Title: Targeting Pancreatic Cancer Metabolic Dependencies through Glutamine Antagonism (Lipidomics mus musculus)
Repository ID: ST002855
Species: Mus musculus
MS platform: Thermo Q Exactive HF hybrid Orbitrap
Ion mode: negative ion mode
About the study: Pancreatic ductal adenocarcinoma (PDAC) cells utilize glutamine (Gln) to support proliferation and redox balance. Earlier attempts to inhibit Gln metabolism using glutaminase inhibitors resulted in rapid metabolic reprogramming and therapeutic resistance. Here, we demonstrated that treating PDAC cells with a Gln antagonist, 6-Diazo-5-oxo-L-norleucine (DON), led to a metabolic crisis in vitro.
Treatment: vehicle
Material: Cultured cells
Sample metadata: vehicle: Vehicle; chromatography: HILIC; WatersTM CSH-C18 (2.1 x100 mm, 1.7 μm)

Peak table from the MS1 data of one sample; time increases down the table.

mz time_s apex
505.277 1179 1.4e4
505.266 1179 1.4e4
412.183 1179 1.4e4
423.199 1179 1.3e4
550.288 1179 1.3e4
429.214 1179 1.3e4
522.292 1179 1.3e4
453.246 1179 1.3e4
507.282 1179 1.3e4
484.277 1179 1.3e4
455.214 1179 1.3e4
355.198 1179 1.3e4
413.230 1179 1.3e4
437.251 1179 1.3e4
526.251 1179 1.3e4
507.293 1179 1.3e4
459.261 1179 1.3e4
493.303 1179 1.3e4
500.271 1179 1.3e4
417.261 1179 1.3e4
526.287 1179 1.3e4
491.287 1179 1.3e4
393.188 1179 1.3e4
490.303 1179 1.2e4
461.277 1179 1.2e4
472.256 1179 1.2e4
498.292 1179 1.2e4
428.214 1179 1.2e4
418.282 1179 1.2e4
409.219 1179 1.2e4
457.230 1179 1.2e4
489.282 1179 1.2e4
415.246 1179 1.2e4
477.282 1179 1.2e4
429.261 1179 1.2e4
488.287 1179 1.2e4
509.272 1179 1.1e4
458.277 1179 1.1e4
483.257 1179 1.1e4
480.209 1179 1.1e4
520.313 1179 1.1e4
429.235 1179 1.1e4
523.288 1179 1.1e4
555.303 1179 1.1e4
384.240 1179 1.1e4
566.319 1179 1.1e4
467.261 1179 1.1e4
489.271 1179 1.1e4
380.266 1179 1.0e4
502.267 1179 1.0e4
351.167 1181 5.0e4
376.198 1181 4.1e4
364.198 1181 3.6e4
361.151 1181 3.3e4
406.209 1181 3.2e4
374.183 1181 3.2e4
392.193 1181 2.9e4
378.177 1181 2.9e4
464.251 1181 2.9e4
380.193 1181 2.8e4
432.225 1181 2.7e4
418.209 1181 2.6e4
393.177 1181 2.6e4
379.162 1181 2.5e4
416.230 1181 2.5e4
386.183 1181 2.5e4
476.251 1181 2.4e4
367.161 1181 2.3e4
408.188 1181 2.3e4
364.162 1181 2.3e4
361.198 1181 2.3e4
394.245 1181 2.1e4
452.214 1181 2.1e4
378.250 1181 2.1e4
384.203 1181 2.1e4
462.235 1181 2.0e4
454.230 1181 2.0e4
387.167 1181 2.0e4
478.230 1181 1.9e4
479.250 1181 1.9e4
370.188 1181 1.9e4
365.146 1181 1.9e4
425.204 1181 1.9e4
416.193 1181 1.9e4
366.177 1181 1.9e4
420.188 1181 1.8e4
508.277 1181 1.8e4
377.230 1181 1.8e4
387.214 1181 1.8e4
400.235 1181 1.8e4
430.209 1181 1.8e4
492.246 1181 1.7e4
363.214 1181 1.7e4
444.225 1181 1.7e4
403.245 1181 1.7e4
498.256 1181 1.7e4
474.271 1181 1.7e4
446.204 1181 1.7e4
440.214 1181 1.6e4
405.225 1181 1.6e4
415.198 1181 1.6e4
427.219 1181 1.6e4
490.230 1181 1.6e4
377.146 1181 1.6e4
419.241 1181 1.6e4
389.255 1181 1.5e4
428.230 1181 1.5e4
377.193 1181 1.5e4
469.230 1181 1.5e4
497.261 1181 1.5e4
426.235 1181 1.5e4
424.183 1181 1.5e4
470.225 1181 1.5e4
477.235 1181 1.5e4
485.261 1181 1.4e4
468.209 1181 1.4e4
493.241 1181 1.4e4
352.162 1181 1.4e4
403.161 1181 1.4e4
417.177 1181 1.4e4
399.214 1181 1.4e4
413.203 1181 1.3e4
436.183 1181 1.3e4
459.236 1181 1.3e4
437.214 1181 1.3e4
412.219 1181 1.3e4
512.271 1181 1.3e4
393.225 1181 1.3e4
409.172 1181 1.3e4
537.292 1181 1.3e4
479.225 1181 1.3e4
495.257 1181 1.3e4
443.240 1181 1.2e4
451.267 1181 1.2e4
407.240 1181 1.2e4
468.282 1181 1.2e4
382.172 1181 1.2e4
423.235 1181 1.2e4
369.177 1181 1.2e4
459.272 1181 1.1e4
473.251 1181 1.1e4
465.209 1181 1.1e4
379.245 1181 1.1e4
421.256 1181 1.1e4
457.256 1181 1.0e4
459.245 1181 9.3e3
465.282 1181 8.5e3
362.183 1182 3.9e4
360.167 1182 3.4e4
404.193 1182 3.0e4
390.178 1182 2.6e4
358.151 1182 2.3e4
356.172 1182 2.2e4
357.156 1182 2.2e4
400.198 1182 2.1e4
376.162 1182 2.1e4
466.230 1182 2.1e4
359.219 1182 2.0e4
411.224 1182 2.0e4
373.198 1182 1.9e4
403.209 1182 1.9e4
372.167 1182 1.9e4
359.183 1182 1.9e4
362.146 1182 1.9e4
391.162 1182 1.9e4
433.220 1182 1.9e4
435.235 1182 1.8e4
375.214 1182 1.8e4
355.188 1182 1.8e4
373.151 1182 1.7e4
401.193 1182 1.7e4
389.194 1182 1.7e4
419.204 1182 1.7e4
477.246 1182 1.6e4
438.199 1182 1.6e4
375.178 1182 1.6e4
385.198 1182 1.6e4
391.209 1182 1.6e4
405.188 1182 1.6e4
447.235 1182 1.6e4
417.225 1182 1.6e4
463.230 1182 1.6e4
482.225 1182 1.6e4
359.135 1182 1.5e4
388.162 1182 1.5e4
463.267 1182 1.5e4
361.162 1182 1.5e4
373.162 1182 1.5e4
371.183 1182 1.5e4
407.204 1182 1.5e4
363.178 1182 1.5e4
451.230 1182 1.5e4
417.189 1182 1.4e4
465.246 1182 1.4e4
449.215 1182 1.4e4
504.246 1182 1.4e4
491.262 1182 1.4e4
357.167 1182 1.4e4
489.246 1182 1.4e4
447.199 1182 1.4e4
